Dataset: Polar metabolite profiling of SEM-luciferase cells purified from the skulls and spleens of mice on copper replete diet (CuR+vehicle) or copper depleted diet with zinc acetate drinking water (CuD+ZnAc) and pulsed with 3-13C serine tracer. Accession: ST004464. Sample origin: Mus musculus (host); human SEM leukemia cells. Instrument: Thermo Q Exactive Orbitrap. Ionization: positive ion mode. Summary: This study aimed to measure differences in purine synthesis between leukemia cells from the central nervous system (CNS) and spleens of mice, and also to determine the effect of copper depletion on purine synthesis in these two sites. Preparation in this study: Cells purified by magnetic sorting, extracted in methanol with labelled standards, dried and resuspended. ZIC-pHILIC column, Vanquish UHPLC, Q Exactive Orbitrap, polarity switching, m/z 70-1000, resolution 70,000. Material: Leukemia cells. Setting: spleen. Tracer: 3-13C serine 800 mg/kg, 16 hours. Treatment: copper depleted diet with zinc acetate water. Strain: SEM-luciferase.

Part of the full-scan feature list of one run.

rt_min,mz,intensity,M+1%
7.67,133.073,2.5e6,-
7.67,98.984,1.5e6,-
7.69,184.072,9.1e6,10
7.69,102.127,4.7e6,-
7.69,389.160,3.1e6,17
7.69,270.140,1.4e6,-
7.69,86.096,1.1e6,-
7.71,258.091,8.1e6,-
7.71,258.084,5.5e6,-
7.71,257.991,2.5e6,-
7.71,432.118,1.4e6,-
7.71,410.051,1.4e6,-
7.73,515.179,7.4e6,16
7.73,259.100,5.4e6,-
7.73,316.149,3.1e6,-
7.75,258.121,4.4e6,-
7.75,102.127,4.3e6,9
7.77,90.055,3.5e7,-
7.77,104.107,1.1e7,-
7.79,280.082,1.4e7,10
7.79,666.098,2.1e6,-
7.79,612.137,1.2e6,-
7.81,284.097,3.1e6,-
7.81,231.095,1.2e6,-
7.81,186.105,1.2e6,-
7.82,74.096,9.1e6,-
7.84,90.055,4.4e7,4
7.88,230.091,1.2e7,-
7.88,94.062,1.6e6,-
7.90,355.052,6.7e6,14
7.90,130.159,3.9e6,12
7.90,444.354,2.1e6,30
7.92,118.086,1.4e7,-
7.92,269.092,1.5e6,20
7.98,128.017,1.3e6,-
7.98,457.278,1.2e6,-
8.00,74.096,9.9e6,6
8.00,370.033,3.1e6,17
8.02,348.054,4.4e7,-
8.02,139.122,8.2e6,9
8.02,84.044,4.5e6,-
8.02,169.985,1.1e6,-
8.04,221.000,1.0e6,-
8.05,108.011,1.2e6,-
8.05,169.058,1.1e6,-
8.09,349.058,5.6e6,-
8.09,136.061,3.0e6,-
8.09,170.057,1.0e6,-
8.11,664.082,2.1e7,27
8.11,148.003,8.7e6,3
8.11,74.096,7.5e6,-
8.11,523.015,3.2e6,-
8.11,108.011,3.1e6,-
8.11,143.048,2.1e6,-
8.11,126.017,2.1e6,-
8.11,147.070,2.0e6,-
8.11,789.099,2.0e6,37
8.11,273.011,1.8e6,-
8.11,914.118,1.1e6,27
8.13,84.044,1.2e7,5
8.13,520.050,1.2e6,-
8.13,582.557,1.1e6,49
8.15,130.044,1.2e6,-
8.17,126.021,3.0e8,2
8.17,251.031,3.8e7,5
8.17,148.079,2.0e7,-
8.17,131.053,1.0e7,-
8.17,501.036,8.5e6,14
8.17,171.076,7.2e6,10
8.17,376.032,6.4e6,8
8.17,167.048,6.1e6,-
8.17,123.055,5.8e6,-
8.17,398.011,4.5e6,-
8.17,626.047,3.8e6,20
8.17,144.982,2.6e6,-
8.17,127.021,2.3e6,-
8.17,773.045,2.1e6,-
8.17,552.049,2.0e6,20
8.17,449.025,1.5e6,-
8.17,751.064,1.1e6,20
8.19,130.045,1.2e6,-
8.19,127.018,1.0e6,-
8.21,126.017,1.5e6,-
8.23,147.076,3.2e8,0
8.23,130.049,1.9e8,-
8.23,84.044,1.4e7,-
8.23,126.025,1.7e6,-
8.26,90.055,7.1e6,-
8.26,101.071,3.9e6,6
8.26,133.060,3.2e6,-
8.26,148.073,2.5e6,-
8.28,131.053,8.6e6,13
8.28,149.080,2.0e6,-
8.28,147.070,2.0e6,-
8.30,130.158,4.0e6,-
8.30,147.071,1.4e6,-
8.30,129.018,1.3e6,-
8.30,130.053,1.0e6,-
8.32,368.063,3.8e6,-
8.32,233.072,1.1e6,-
8.34,148.003,5.6e6,-
8.36,104.107,1.1e8,-
8.36,90.055,5.7e6,-
8.36,473.091,3.9e6,15
8.38,177.039,1.2e7,7
8.38,194.065,2.8e6,-
8.38,141.018,2.6e6,-
8.38,360.133,1.1e6,-
8.40,333.072,9.7e7,13
8.40,361.040,4.8e6,15
8.40,217.079,2.8e6,9
8.40,338.328,2.7e6,-
8.40,177.086,2.1e6,-
8.40,365.087,1.9e6,-
8.40,373.019,1.1e6,15
8.42,102.127,3.2e6,-
8.42,378.064,1.8e6,19
8.42,204.042,1.4e6,-
8.45,118.086,4.4e6,-
8.45,87.055,2.3e6,-
8.45,263.080,1.4e6,-
8.47,133.060,2.9e7,5
8.47,134.044,9.5e6,5
8.47,383.020,4.2e6,16
8.47,116.034,2.1e6,-
8.47,199.021,1.6e6,10
8.47,191.066,1.5e6,-
8.47,393.083,1.4e6,-
8.47,158.153,1.2e6,-
8.47,360.044,1.2e6,-
8.47,537.008,1.2e6,26
8.47,382.023,1.1e6,-
8.49,102.127,4.8e6,6
8.49,88.039,3.3e6,-
8.51,375.022,1.5e6,32
8.51,326.094,1.2e6,14
8.51,416.045,1.1e6,23
8.53,293.088,9.0e7,11
8.53,84.044,1.6e7,-
8.53,160.060,2.6e6,-
8.53,346.004,1.7e6,-
8.55,104.107,3.2e8,6
8.55,508.078,1.0e6,-
8.55,252.102,1.0e6,-
8.57,355.052,2.3e6,-
8.59,131.033,1.8e6,-
8.59,130.044,1.0e6,-
8.61,148.060,7.9e8,6
8.61,104.107,3.2e8,0
8.61,84.044,3.3e7,4
8.61,102.055,2.8e7,5
8.61,131.053,9.6e6,3
8.61,154.074,6.0e6,-
8.61,440.056,3.2e6,28
8.61,149.057,3.0e6,-
8.61,105.104,1.3e6,-
8.63,136.064,1.3e6,-
8.65,462.094,2.9e7,27
8.65,491.070,9.0e6,30
8.65,337.035,5.8e6,-
8.65,148.054,5.6e6,-
8.65,148.065,4.3e6,-
8.65,76.039,4.0e6,-
8.65,507.045,3.4e6,-
8.65,478.069,3.4e6,14
8.65,647.112,1.6e6,54
8.65,513.048,1.4e6,33
8.65,148.070,1.2e6,-
8.66,315.056,8.7e7,18
8.66,629.093,4.8e6,46
8.66,331.031,2.8e6,11
8.66,484.073,2.0e6,32
8.68,148.055,3.5e6,-
8.68,118.061,1.5e6,-
8.70,118.086,8.1e6,-
8.70,338.037,1.3e6,-
8.72,498.103,6.1e6,31
8.74,134.044,5.9e6,-
8.74,530.089,3.9e6,31
8.74,387.120,1.5e6,21
8.74,124.999,1.2e6,-
8.76,184.073,2.6e8,6
8.76,315.068,3.9e7,10
8.76,106.049,7.9e6,6
8.76,206.053,5.9e6,-
8.76,74.096,4.7e6,-
8.76,331.040,1.0e6,-
8.78,216.060,3.1e7,7
8.78,238.040,4.3e6,9
8.78,198.052,2.6e6,-
8.78,399.107,1.5e6,12
8.78,110.057,1.2e6,-
8.78,431.094,1.0e6,-
8.80,367.120,3.7e6,-
8.80,184.080,1.3e6,-
8.84,262.043,3.2e6,-
8.86,130.158,5.0e6,-
8.86,116.034,2.5e6,-
8.86,100.112,1.8e6,-
8.87,134.044,4.6e7,5
